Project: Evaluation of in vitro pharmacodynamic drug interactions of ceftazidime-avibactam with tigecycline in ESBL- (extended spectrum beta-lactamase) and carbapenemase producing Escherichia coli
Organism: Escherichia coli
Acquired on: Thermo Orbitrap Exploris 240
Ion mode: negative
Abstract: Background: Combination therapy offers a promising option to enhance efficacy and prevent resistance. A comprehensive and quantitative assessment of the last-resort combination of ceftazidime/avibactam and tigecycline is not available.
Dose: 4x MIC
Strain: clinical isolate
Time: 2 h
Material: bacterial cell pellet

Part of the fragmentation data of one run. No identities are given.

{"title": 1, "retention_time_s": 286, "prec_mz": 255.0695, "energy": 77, "mz_array": [61.9884, 118.1040, 199.1122], "intensity_array": [100, 9, 7]}

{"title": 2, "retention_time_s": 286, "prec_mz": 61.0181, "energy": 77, "mz_array": [61.0181], "intensity_array": [100]}

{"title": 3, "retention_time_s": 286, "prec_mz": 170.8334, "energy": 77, "mz_array": [40.9369, 45.9561, 104.8752, 154.0681, 170.8338], "intensity_array": [20, 23, 23, 100, 54]}

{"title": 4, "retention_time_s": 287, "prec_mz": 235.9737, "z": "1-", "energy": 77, "mz_array": [55.8158, 59.0139, 63.8984, 78.6149, 147.7013], "intensity_array": [12, 100, 13, 11, 13]}

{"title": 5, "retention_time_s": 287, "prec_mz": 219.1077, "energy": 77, "mz_array": [55.0374, 101.1085, 137.1048, 170.9973], "intensity_array": [13, 17, 100, 15]}

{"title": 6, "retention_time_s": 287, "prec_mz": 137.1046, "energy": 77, "mz_array": [46.0015, 90.0961, 137.1048], "intensity_array": [1, 1, 100]}

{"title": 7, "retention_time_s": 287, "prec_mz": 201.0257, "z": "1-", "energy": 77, "mz_array": [59.0139, 66.3322, 80.1896, 102.2024, 157.0362, 201.0257], "intensity_array": [100, 2, 2, 2, 6, 5]}

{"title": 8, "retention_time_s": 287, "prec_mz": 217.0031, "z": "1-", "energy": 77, "mz_array": [49.5040, 59.0139, 71.8314, 84.6400, 174.9922, 200.0571], "intensity_array": [7, 100, 5, 6, 27, 6]}

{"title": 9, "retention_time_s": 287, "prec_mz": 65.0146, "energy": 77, "mz_array": [43.6430, 65.0146], "intensity_array": [3, 100]}

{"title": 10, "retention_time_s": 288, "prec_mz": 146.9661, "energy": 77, "mz_array": [45.9934, 61.9885, 71.0504, 146.9668], "intensity_array": [3, 100, 3, 1]}

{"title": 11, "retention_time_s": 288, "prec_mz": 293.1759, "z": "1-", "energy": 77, "mz_array": [71.0140, 96.9607, 192.1163, 220.1474, 221.1548, 236.1057], "intensity_array": [5, 5, 7, 57, 100, 60]}

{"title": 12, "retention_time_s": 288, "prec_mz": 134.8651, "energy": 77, "mz_array": [47.1815, 57.7350, 62.3964, 65.9964, 69.1918, 112.3322, 134.8656], "intensity_array": [2, 2, 2, 2, 1, 2, 100]}

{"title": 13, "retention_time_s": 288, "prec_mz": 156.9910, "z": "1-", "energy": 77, "mz_array": [59.0139, 134.9503], "intensity_array": [100, 10]}

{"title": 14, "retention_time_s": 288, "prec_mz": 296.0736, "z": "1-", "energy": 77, "mz_array": [61.9884, 76.2712, 81.7868, 125.3301, 204.6886], "intensity_array": [100, 17, 19, 18, 16]}

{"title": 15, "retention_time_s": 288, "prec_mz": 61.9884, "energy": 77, "mz_array": [45.9935, 61.9885], "intensity_array": [7, 100]}

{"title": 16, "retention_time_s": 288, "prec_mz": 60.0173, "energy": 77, "mz_array": [60.0173], "intensity_array": [100]}

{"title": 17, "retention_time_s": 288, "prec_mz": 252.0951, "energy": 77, "mz_array": [72.0093, 76.9823, 153.0657, 170.0920], "intensity_array": [13, 8, 42, 100]}

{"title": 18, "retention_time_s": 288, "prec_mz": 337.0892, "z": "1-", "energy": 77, "mz_array": [61.9885, 95.2363, 102.5028, 105.7244, 106.2643, 110.2781, 136.9266, 191.5680], "intensity_array": [100, 84, 72, 72, 78, 77, 79, 79]}

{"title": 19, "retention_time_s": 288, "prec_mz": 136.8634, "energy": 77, "mz_array": [136.8631, 136.8921, 137.1047], "intensity_array": [13, 1, 100]}

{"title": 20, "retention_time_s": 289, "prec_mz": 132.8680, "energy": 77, "mz_array": [61.3028, 66.0099, 111.8258, 112.7203, 120.5139, 132.8680], "intensity_array": [2, 17, 2, 2, 2, 100]}

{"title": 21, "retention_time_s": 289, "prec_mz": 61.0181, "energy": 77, "mz_array": [61.0182], "intensity_array": [100]}

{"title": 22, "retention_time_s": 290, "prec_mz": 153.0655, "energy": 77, "mz_array": [55.5890, 64.8041, 69.3869, 73.8899, 74.1835, 75.6962, 76.7277, 84.8610, 92.7698, 109.0758, 131.5571, 140.7775, 147.6329, 153.0652], "intensity_array": [32, 33, 35, 51, 33, 34, 37, 32, 39, 100, 33, 32, 38, 100]}

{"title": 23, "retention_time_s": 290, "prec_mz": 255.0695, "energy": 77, "mz_array": [52.1115, 55.6122, 61.9885, 86.8262, 102.6683, 111.4860, 114.5231], "intensity_array": [4, 5, 100, 4, 5, 4, 5]}

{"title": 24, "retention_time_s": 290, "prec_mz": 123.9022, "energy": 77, "mz_array": [46.9843, 91.9177, 111.1465, 123.9024], "intensity_array": [6, 7, 5, 100]}

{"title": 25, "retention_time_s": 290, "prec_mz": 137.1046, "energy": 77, "mz_array": [46.0017, 88.0805, 90.0959, 137.1047], "intensity_array": [1, 1, 1, 100]}

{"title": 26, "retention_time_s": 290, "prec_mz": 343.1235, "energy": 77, "mz_array": [66.0100, 69.9474, 131.1219, 133.0158, 150.0423, 170.0929], "intensity_array": [12, 6, 7, 37, 100, 13]}

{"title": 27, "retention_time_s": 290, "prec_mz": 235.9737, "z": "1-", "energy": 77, "mz_array": [59.0139, 191.1399, 192.1164], "intensity_array": [100, 10, 15]}

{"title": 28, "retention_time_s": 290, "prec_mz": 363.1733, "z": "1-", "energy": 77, "mz_array": [72.0093, 94.9582, 105.0685, 153.0658, 170.0922, 227.7715, 301.8952], "intensity_array": [17, 9, 8, 35, 100, 11, 9]}

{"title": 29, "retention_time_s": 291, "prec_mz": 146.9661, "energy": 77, "mz_array": [45.9935, 61.9885, 71.0503, 146.9664], "intensity_array": [3, 100, 3, 1]}

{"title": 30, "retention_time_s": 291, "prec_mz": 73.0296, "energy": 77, "mz_array": [73.0296], "intensity_array": [100]}

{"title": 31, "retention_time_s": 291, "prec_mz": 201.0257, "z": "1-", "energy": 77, "mz_array": [59.0139, 101.9453, 157.0360, 201.0260], "intensity_array": [100, 2, 6, 8]}

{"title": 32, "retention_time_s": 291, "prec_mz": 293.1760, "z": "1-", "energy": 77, "mz_array": [71.0140, 85.9599, 192.1160, 220.1469, 221.1548, 236.1054, 293.1760], "intensity_array": [5, 4, 5, 46, 100, 57, 5]}

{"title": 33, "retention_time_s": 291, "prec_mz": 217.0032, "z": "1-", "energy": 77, "mz_array": [57.0169, 59.0139, 174.9929, 217.0030], "intensity_array": [5, 100, 23, 10]}

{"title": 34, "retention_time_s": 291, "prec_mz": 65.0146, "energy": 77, "mz_array": [64.0067, 64.9100, 65.0146], "intensity_array": [4, 4, 100]}

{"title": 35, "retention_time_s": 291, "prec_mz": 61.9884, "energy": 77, "mz_array": [45.9935, 61.9885], "intensity_array": [6, 100]}

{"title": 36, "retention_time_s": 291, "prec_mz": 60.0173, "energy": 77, "mz_array": [60.0173], "intensity_array": [100]}

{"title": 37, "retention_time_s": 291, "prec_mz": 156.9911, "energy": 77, "mz_array": [53.4396, 59.0140, 60.5786, 65.6707], "intensity_array": [8, 100, 9, 8]}

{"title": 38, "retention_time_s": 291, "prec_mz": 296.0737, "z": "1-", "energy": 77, "mz_array": [53.7371, 61.9884, 64.6562, 66.3393, 67.2535, 79.7561, 126.6491], "intensity_array": [11, 100, 12, 11, 12, 13, 13]}

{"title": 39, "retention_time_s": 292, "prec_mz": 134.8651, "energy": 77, "mz_array": [44.8223, 54.8608, 71.2482, 84.1478, 95.8351, 129.1909, 134.8655], "intensity_array": [2, 3, 3, 2, 2, 2, 100]}

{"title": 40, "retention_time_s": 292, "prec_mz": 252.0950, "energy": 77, "mz_array": [67.9406, 72.0092, 109.0756, 153.0654, 170.0921, 193.7738], "intensity_array": [7, 18, 9, 58, 100, 7]}

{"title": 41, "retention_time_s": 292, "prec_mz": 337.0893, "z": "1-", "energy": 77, "mz_array": [61.9884, 114.8528, 150.0430, 154.8934], "intensity_array": [83, 37, 100, 36]}

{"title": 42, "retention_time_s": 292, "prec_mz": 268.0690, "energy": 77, "mz_array": [99.1101, 153.0658, 170.0929, 226.1566], "intensity_array": [20, 57, 100, 62]}

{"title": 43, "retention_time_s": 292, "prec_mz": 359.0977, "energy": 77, "mz_array": [51.0327, 66.0098, 133.0164, 136.9763, 150.0424], "intensity_array": [10, 15, 34, 11, 100]}

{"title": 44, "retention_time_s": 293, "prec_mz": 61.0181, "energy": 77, "mz_array": [61.0182], "intensity_array": [100]}

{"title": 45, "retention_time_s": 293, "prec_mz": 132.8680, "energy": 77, "mz_array": [66.0098, 115.0229, 132.8681], "intensity_array": [18, 2, 100]}

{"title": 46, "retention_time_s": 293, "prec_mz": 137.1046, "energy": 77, "mz_array": [93.0338, 137.1047], "intensity_array": [1, 100]}

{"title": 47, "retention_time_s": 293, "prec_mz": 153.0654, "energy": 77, "mz_array": [81.0091, 90.0441, 109.0306, 109.0758, 153.0658], "intensity_array": [13, 12, 14, 70, 100]}

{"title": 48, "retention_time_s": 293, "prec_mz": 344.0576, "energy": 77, "mz_array": [117.8878, 153.0658, 170.0922, 280.0152], "intensity_array": [29, 53, 100, 23]}

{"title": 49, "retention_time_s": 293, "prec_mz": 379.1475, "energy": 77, "mz_array": [72.0087, 153.0662, 156.9128, 170.0919], "intensity_array": [14, 50, 13, 100]}

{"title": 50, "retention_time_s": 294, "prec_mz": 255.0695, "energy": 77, "mz_array": [50.4372, 53.4433, 61.9884, 151.0578, 164.3579, 171.4379, 236.6193], "intensity_array": [3, 4, 100, 3, 3, 3, 4]}

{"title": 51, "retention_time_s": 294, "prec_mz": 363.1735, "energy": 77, "mz_array": [50.9462, 72.0092, 97.0758, 153.0655, 170.0921, 193.8155], "intensity_array": [5, 8, 5, 50, 100, 4]}

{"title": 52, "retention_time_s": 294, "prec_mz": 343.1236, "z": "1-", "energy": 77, "mz_array": [66.0100, 77.9244, 133.0158, 150.0423, 170.0926], "intensity_array": [21, 5, 31, 100, 11]}

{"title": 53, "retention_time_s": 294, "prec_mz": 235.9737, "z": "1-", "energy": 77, "mz_array": [59.0138, 68.9858, 192.1174], "intensity_array": [100, 11, 11]}

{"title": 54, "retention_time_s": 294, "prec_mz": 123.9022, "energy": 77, "mz_array": [69.3690, 112.0266, 123.9022], "intensity_array": [5, 7, 100]}

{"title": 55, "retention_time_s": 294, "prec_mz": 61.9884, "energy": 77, "mz_array": [45.9935, 61.9885], "intensity_array": [7, 100]}

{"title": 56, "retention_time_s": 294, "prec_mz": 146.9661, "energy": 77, "mz_array": [45.9936, 61.9885, 71.0504], "intensity_array": [5, 100, 3]}

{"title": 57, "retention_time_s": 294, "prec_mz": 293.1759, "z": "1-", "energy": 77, "mz_array": [52.0558, 66.9493, 71.0141, 96.9604, 192.1162, 193.1599, 220.1470, 221.1549, 236.1054, 293.1776], "intensity_array": [3, 3, 5, 4, 8, 3, 52, 100, 67, 5]}

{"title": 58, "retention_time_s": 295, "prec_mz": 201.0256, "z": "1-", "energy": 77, "mz_array": [59.0139, 102.0682, 157.0357, 201.0267], "intensity_array": [100, 2, 7, 5]}

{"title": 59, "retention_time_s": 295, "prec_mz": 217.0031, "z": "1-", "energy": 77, "mz_array": [59.0139, 66.8447, 72.8325, 75.1275, 75.8222, 164.2735, 174.9928, 203.5428, 217.0023], "intensity_array": [100, 5, 5, 5, 5, 6, 33, 5, 8]}

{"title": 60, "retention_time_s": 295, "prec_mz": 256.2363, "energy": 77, "mz_array": [189.7850, 256.2368], "intensity_array": [13, 100]}
